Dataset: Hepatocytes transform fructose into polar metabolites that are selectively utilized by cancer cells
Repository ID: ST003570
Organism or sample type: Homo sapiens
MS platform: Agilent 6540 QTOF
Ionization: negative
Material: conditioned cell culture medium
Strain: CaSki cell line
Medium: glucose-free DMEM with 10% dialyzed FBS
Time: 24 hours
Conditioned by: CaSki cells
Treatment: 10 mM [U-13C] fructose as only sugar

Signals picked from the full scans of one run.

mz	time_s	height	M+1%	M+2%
262.006	637	6.0e3	-	-
321.068	637	2.8e3	-	-
137.029	637	2.1e3	-	-
133.016	638	1.1e5	13	14
115.005	638	3.4e3	-	-
103.005	642	2.9e3	-	-
152.989	646	2.3e3	-	-
188.985	647	6.3e3	-	-
116.981	647	3.1e3	-	-
194.991	647	2.0e3	-	-
252.939	649	2.2e3	-	-
252.937	651	2.1e3	-	-
234.927	654	2.4e3	-	-
163.027	656	2.5e3	-	-
294.987	663	4.2e3	-	-
338.975	665	2.1e3	-	-
274.929	667	2.1e3	-	-
255.237	676	2.2e3	-	-
119.000	676	2.0e3	-	-
168.985	677	1.9e3	-	-
192.026	678	3.2e3	-	-
425.085	680	1.5e4	22	30
601.049	680	2.4e3	27	30
616.103	682	3.9e3	24	-
440.137	683	1.3e4	27	5
538.105	683	2.8e3	28	22
219.565	684	4.1e3	33	-
177.005	688	2.0e3	-	-
120.996	690	2.0e3	-	-
191.022	691	3.7e4	-	-
238.982	691	4.5e3	-	-
88.989	698	1.2e4	-	-
138.982	700	7.6e3	-	-
154.968	703	2.1e3	-	-
195.930	706	7.0e3	-	-
412.838	708	2.5e3	-	-
1230.749	708	2.4e3	26	-
174.959	709	5.5e5	1	1
194.930	709	3.4e5	-	-
272.928	709	1.9e5	2	6
